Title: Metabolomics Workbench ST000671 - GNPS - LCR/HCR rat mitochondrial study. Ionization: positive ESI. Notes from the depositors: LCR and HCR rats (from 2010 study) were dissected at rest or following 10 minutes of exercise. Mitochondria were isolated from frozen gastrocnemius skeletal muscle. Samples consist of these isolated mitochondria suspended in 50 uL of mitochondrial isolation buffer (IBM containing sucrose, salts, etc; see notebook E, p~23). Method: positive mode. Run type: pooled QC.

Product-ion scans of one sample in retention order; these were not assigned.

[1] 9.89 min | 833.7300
59.0659[38]
265.2607[17]
519.4362[6]
519.4498[18]
521.4550[62]
521.4703[30]
533.4540[24]
534.4603[18]
536.4590[36]
545.4734[18]
547.4708[77]
548.4822[25]
553.4832[6]
560.4766[12]
573.4884[35]
574.4885[19]
575.5026[50]
579.4869[38]
601.5181[61]
602.5157[10]
816.7099[75]
833.7285[999]

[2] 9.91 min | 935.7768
59.0624[41]
525.6460[19]
616.4930[20]
850.6201[35]
850.7012[509]
932.7867[49]
935.7830[999]

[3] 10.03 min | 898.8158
261.2233[20]
262.2242[13]
263.2375[22]
264.2415[20]
337.2732[14]
338.2771[15]
339.2863[13]
597.4866[57]
598.4903[179]
599.5002[442]
600.5071[860]
601.5109[999]
602.5234[194]
603.5263[199]
863.7385[54]
880.7476[48]
881.7498[683]
895.9211[13]

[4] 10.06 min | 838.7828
88.1134[224]
184.0691[15]
537.5075[39]
551.5048[53]
558.4638[18]
579.5109[20]
761.5113[31]
779.6290[10]
838.7755[999]

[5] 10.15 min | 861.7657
547.4746[57]
549.4901[117]
561.4891[51]
562.4910[69]
563.4976[75]
564.4999[103]
573.4851[56]
575.4860[15]
575.5065[104]
576.4833[15]
576.4999[19]
588.5125[45]
590.5195[19]
601.5145[96]
601.5546[12]
602.5221[99]
603.5242[16]
605.5457[12]
607.5190[12]
760.5776[18]
844.7483[32]
861.7607[999]

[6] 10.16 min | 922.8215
201.1649[21]
203.1798[43]
269.2270[49]
287.2365[76]
295.2420[19]
313.2558[84]
337.2757[71]
339.2893[73]
549.4774[18]
573.4885[25]
575.5042[401]
577.5220[27]
599.5032[63]
601.5189[999]
603.5347[64]
623.5033[315]
625.5193[564]
627.5378[25]
649.5191[378]
651.5399[35]
887.7391[22]
905.7583[473]

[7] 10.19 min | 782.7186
99.1187[18]
124.9997[20]
184.0715[514]
239.2439[21]
481.4311[123]
495.4170[30]
495.4408[177]
495.4565[50]
509.4555[596]
509.4855[30]
523.4810[445]
537.4903[297]
551.4927[53]
565.5124[95]
565.5272[223]
579.5250[32]
593.5325[11]
780.1861[25]
780.2354[13]
782.7250[999]

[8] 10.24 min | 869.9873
88.1144[999]
184.0688[577]
265.2674[832]
599.5182[938]

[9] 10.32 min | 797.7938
239.2369[12]
240.2413[11]
495.4390[97]
496.4431[173]
523.4714[383]
524.4755[999]
551.5042[207]
552.5060[518]
579.5389[43]
580.5383[139]
658.6558[13]
724.6912[39]

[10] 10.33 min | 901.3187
265.2543[29]
287.2393[15]
288.2407[14]
313.2746[20]
314.2777[18]
339.2903[28]
340.2908[19]
575.5007[27]
577.5192[58]
578.5198[173]
579.5258[155]
599.5002[53]
600.5032[47]
601.5161[999]
602.5236[171]
603.5338[511]
604.5391[105]
626.5198[38]
627.5326[101]
883.7706[197]
884.7775[52]
897.9144[15]

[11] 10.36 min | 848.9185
239.2372[32]
245.2265[11]
263.2372[37]
265.2531[15]
313.2742[34]
547.4728[55]
549.4865[568]
551.5021[655]
573.6720[10]
575.5016[999]
577.5172[392]
603.5345[218]
813.7321[14]
831.7438[53]
846.0594[17]

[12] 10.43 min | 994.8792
88.1129[105]
994.8735[999]

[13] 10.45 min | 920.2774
88.1119[15]
612.8762[15]
613.8909[373]
614.8969[878]
615.8998[999]
615.9522[12]
616.8934[18]
616.9139[21]
901.8921[16]

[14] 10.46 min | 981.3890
429.1002[66]
603.5523[157]
605.5582[654]
963.7218[495]
964.7584[297]
981.3892[999]

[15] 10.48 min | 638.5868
161.1362[29]
369.3348[152]
369.3556[999]
638.5946[740]

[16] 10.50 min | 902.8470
265.2531[14]
339.2915[14]
575.5030[11]
577.5196[31]
578.5220[43]
579.5244[39]
600.5049[25]
601.5153[122]
602.5231[63]
603.5343[999]
604.5382[47]
605.5447[122]
606.5531[14]
607.5576[18]
628.5355[25]
629.5465[57]
867.7762[14]
885.7812[92]

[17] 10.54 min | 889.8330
245.2305[31]
264.2665[50]
566.5187[45]
575.5251[26]
576.5062[173]
577.5190[43]
578.5313[49]
588.5034[150]
589.5145[507]
590.5213[999]
591.5331[327]
592.5380[821]
601.5177[327]
602.5215[707]
603.5335[122]
604.5395[225]
615.5269[75]
616.5363[245]
618.5366[60]
854.7697[36]
871.8660[111]
872.7816[165]

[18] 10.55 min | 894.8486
88.0806[12]
88.1130[164]
551.4956[22]
552.4963[16]
578.5167[17]
578.5340[17]
859.7131[34]
894.8409[999]

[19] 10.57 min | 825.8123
123.1162[6]
523.4684[30]
524.4780[77]
550.7374[10]
551.5030[324]
552.5081[472]
579.5312[26]
580.5395[59]
608.5734[13]
686.6653[7]
686.6899[9]
752.7321[46]
825.8000[999]

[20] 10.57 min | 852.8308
239.2374[13]
240.2393[12]
549.4918[17]
550.4915[54]
551.5016[218]
552.5076[516]
553.5101[525]
577.5205[233]
578.5229[858]
579.5264[999]
580.5378[27]
581.5399[32]
606.5521[22]
607.5602[37]
835.7677[19]

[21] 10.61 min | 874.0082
184.0771[94]
573.4880[166]
574.5024[332]
575.4977[439]
575.5238[100]
576.5065[999]
576.6136[33]
578.5284[250]
591.5480[101]
599.4871[102]
599.5145[85]
600.5056[589]
600.5509[102]
601.5094[238]
786.6099[194]
856.7537[445]

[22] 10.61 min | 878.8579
265.2528[23]
266.2579[14]
313.2756[11]
339.2875[12]
549.4886[19]
575.5035[68]
576.5068[211]
577.5154[537]
578.5239[898]
579.5275[999]
580.5374[211]
581.5421[196]
603.5354[184]
604.5392[631]
605.5435[929]
606.5540[19]
607.5604[31]
861.7789[60]

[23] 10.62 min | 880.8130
184.0749[11]
577.5063[34]
577.5286[27]
578.5010[25]
578.5200[121]
579.5264[178]
580.5285[218]
581.5350[148]
582.5429[43]
583.5541[50]
604.5391[57]
605.5204[24]
605.5427[53]
606.5433[165]
607.5496[110]
607.5781[17]
608.5649[16]
609.5549[14]
624.4966[16]
634.5850[10]
863.7908[11]
880.8121[999]

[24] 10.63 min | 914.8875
264.2649[185]
287.2437[55]
341.3050[96]
573.4903[93]
591.5309[572]
591.5586[90]
593.5551[422]
601.5154[279]
605.5452[213]
613.5202[268]
614.6198[140]
614.6566[64]
615.5187[161]
615.5374[339]
617.5540[372]
627.5389[266]
630.6166[223]
634.6395[136]
896.8255[97]
896.8754[999]
897.7762[110]
897.8107[58]

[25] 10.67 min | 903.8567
263.2362[12]
265.2545[17]
339.2915[20]
576.5072[20]
577.5233[22]
578.5223[32]
579.5361[15]
580.5380[26]
601.5187[266]
602.5228[470]
603.5358[508]
604.5391[999]
605.5501[219]
606.5538[421]
608.5665[19]
629.5528[31]
630.5562[73]
868.7751[20]
886.7939[119]
900.9364[13]

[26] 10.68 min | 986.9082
88.1153[28]
100.1136[30]
102.1302[99]
606.5592[14]
969.8417[14]
986.9117[999]

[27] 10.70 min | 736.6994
88.0780[346]
88.0888[47]
88.1142[999]

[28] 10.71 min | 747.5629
149.1319[24]
161.1342[25]
217.1993[29]
319.1934[267]
369.3532[191]
379.2195[113]
747.5558[999]

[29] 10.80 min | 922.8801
88.1135[65]
551.4901[37]
605.5527[29]
625.5224[10]
909.7612[36]
909.7954[83]
922.8740[999]

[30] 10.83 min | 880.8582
266.2544[19]
268.2751[19]
551.5048[198]
552.5110[22]
577.5183[252]
578.5216[598]
579.5280[943]
580.5360[629]
581.5409[529]
605.5507[147]
606.5519[598]
607.5571[999]
863.8030[46]

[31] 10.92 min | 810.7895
124.9995[26]
184.0728[586]
321.2158[119]
322.2140[48]
369.3510[141]
369.3647[23]
370.3580[211]
381.2254[54]
382.2326[25]
523.4672[57]
537.4958[32]
537.5269[668]
551.5198[97]
565.5300[35]
565.5557[26]
749.5688[46]
750.5799[999]
750.6213[43]
751.5814[33]
793.7315[24]
793.7686[99]
810.7975[143]

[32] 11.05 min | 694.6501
155.0068[10]
161.1286[20]
369.3517[296]
397.3945[20]
407.2605[31]
579.5314[999]
677.5161[23]
694.6406[93]

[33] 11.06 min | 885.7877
601.5169[17]
885.7807[999]

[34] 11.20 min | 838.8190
184.0727[96]
397.3721[73]
398.3958[136]
521.2566[245]
537.4902[61]
537.5216[212]
551.5094[49]
564.4920[118]
565.5096[249]
565.5555[783]
579.5551[50]
655.6076[181]
655.6587[54]
761.5088[649]
773.5398[349]
778.5893[124]
778.6175[292]
779.5903[102]
779.6203[255]
791.5565[434]
821.7897[180]
838.8184[999]

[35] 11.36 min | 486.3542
88.1117[246]
269.1090[93]
425.9938[58]
426.0317[58]
469.4156[61]
486.3524[999]

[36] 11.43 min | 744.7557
184.0718[999]
603.5544[655]
727.7444[480]

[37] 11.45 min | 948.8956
549.4855[58]
551.5164[67]
577.5136[234]
591.5239[9]
647.6108[91]
649.5784[27]
649.6072[166]
649.6387[27]
651.6098[73]
675.6256[284]
675.6524[28]
677.6305[56]
703.6756[9]
825.8163[10]
883.9036[11]
945.8630[22]
948.8895[999]

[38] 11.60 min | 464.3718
74.0988[269]
88.1159[92]
102.1298[72]
223.0634[53]
341.0167[33]
343.0132[149]
429.1079[148]
447.1026[113]
447.1194[245]
464.3679[999]

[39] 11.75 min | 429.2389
88.1125[69]
102.1294[50]
103.1410[40]
165.0967[63]
186.9872[40]
264.9585[48]
308.9647[17]
324.9523[53]
342.9057[36]
346.9857[55]
366.9682[57]
368.9243[38]
368.9481[57]
368.9907[57]
384.9691[19]
429.2372[999]

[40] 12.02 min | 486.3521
88.1119[236]
269.1059[47]
365.9311[55]
426.0707[89]
442.0208[60]
442.0416[60]
469.4197[93]
486.3517[999]

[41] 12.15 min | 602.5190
88.1127[249]
212.1181[52]
415.2544[72]
602.5197[999]

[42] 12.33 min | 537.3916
88.1109[13]
147.0637[10]
148.0689[16]
208.0256[10]
281.0516[73]
282.0530[146]
327.9689[49]
342.0249[31]
413.2690[14]
414.2739[14]
416.0411[7]
459.2035[47]
477.1484[33]
493.2675[7]
504.1043[87]
520.1459[99]
537.3942[999]

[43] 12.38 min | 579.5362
579.2958[209]
579.3414[120]
579.3732[108]
579.4402[12]
579.5323[999]

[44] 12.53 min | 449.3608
59.0634[999]
306.9310[36]
328.9486[225]
387.0752[365]
388.9906[163]
389.0199[41]
414.2966[252]

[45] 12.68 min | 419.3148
88.1130[225]
89.1162[45]
149.0205[234]
232.9722[73]
358.9498[999]

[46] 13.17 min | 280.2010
88.1137[154]
98.9762[999]
99.9790[205]
149.0238[350]
150.0236[201]
158.9991[517]
159.0320[930]
159.9999[622]
160.0099[104]
160.0369[596]
202.0484[204]
220.0583[182]
220.0950[334]
238.1562[63]
280.2017[720]

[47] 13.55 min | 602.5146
88.1133[226]
212.1203[206]
416.2662[102]
467.1628[108]
482.2150[109]
542.9191[155]
585.3401[121]
602.5218[999]

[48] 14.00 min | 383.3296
60.0844[15]
88.1120[37]
98.9768[10]
180.9806[27]
198.9555[28]
213.0125[14]
236.9379[23]
256.9589[56]
262.9299[16]
262.9666[16]
278.9975[8]
296.9906[9]
301.1450[26]
301.2221[34]
322.9190[36]
322.9691[18]
322.9892[178]
323.0105[45]
323.2240[58]
339.0041[68]
365.0006[38]
383.3303[999]

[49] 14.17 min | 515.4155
88.1130[58]
102.1285[41]
329.2140[130]
455.2274[371]
515.4200[999]

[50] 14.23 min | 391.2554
57.0729[17]
71.0872[31]
113.1332[52]
121.0282[21]
149.0234[999]
167.0339[208]
261.1483[67]
279.1599[185]
356.9361[12]

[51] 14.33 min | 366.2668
88.1133[303]
128.9576[31]
139.0115[32]
201.0475[125]
203.0493[87]
254.9060[22]
265.1266[77]
279.0936[999]
280.9454[34]
283.1107[46]
286.8885[12]
305.9495[178]
306.0174[24]
314.9229[60]
314.9316[36]
331.9370[37]
366.2644[163]

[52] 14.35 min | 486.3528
88.1128[83]
238.9776[58]
269.0942[41]
269.1093[124]
401.0901[25]
404.0565[101]
413.2618[154]
425.9396[208]
469.4351[27]
486.3539[999]

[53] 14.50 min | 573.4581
59.0653[49]
573.4599[999]

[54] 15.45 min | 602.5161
88.1134[357]
212.1162[421]
417.2565[107]
602.5103[999]

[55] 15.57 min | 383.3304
88.1145[28]
301.2176[21]
322.9890[277]
338.9987[50]
383.3293[999]

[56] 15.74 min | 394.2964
149.0229[801]
150.0235[402]
151.0271[739]
221.0066[325]
229.9296[166]
333.9499[999]

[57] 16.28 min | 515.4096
329.2136[542]
437.1996[999]
455.2169[637]

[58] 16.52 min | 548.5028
88.1140[179]
102.1272[85]
107.0483[95]
149.0602[207]
163.1116[153]
167.0667[237]
205.1208[40]
317.1069[75]
318.0967[101]
336.1145[52]
419.3466[707]
419.3671[87]
451.3081[90]
468.3967[92]
475.4132[999]
475.4464[61]
488.1434[187]
489.2495[421]
489.2702[94]
531.3476[97]
531.4891[65]
548.5071[809]

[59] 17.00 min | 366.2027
88.1121[368]
201.0512[28]
279.0956[999]
306.1561[69]
366.1998[488]

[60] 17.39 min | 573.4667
59.0652[15]
453.1784[254]
573.4659[999]

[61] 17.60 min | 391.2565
57.0721[18]
71.0881[31]
113.1330[47]
121.0291[19]
149.0235[999]
167.0344[218]
261.1491[64]
279.1600[189]

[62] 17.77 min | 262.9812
104.9935[169]
132.1377[156]
143.0552[386]
203.0773[143]
203.1122[490]
262.9835[999]

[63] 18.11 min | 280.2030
54.9912[60]
98.9753[799]
99.9795[187]
158.9978[591]
159.0320[912]
159.0799[67]
160.0042[279]
160.0353[999]
201.0483[380]
202.0462[152]
219.0545[40]
219.0932[159]
220.0604[447]
220.0961[745]
238.1715[124]
280.2039[235]
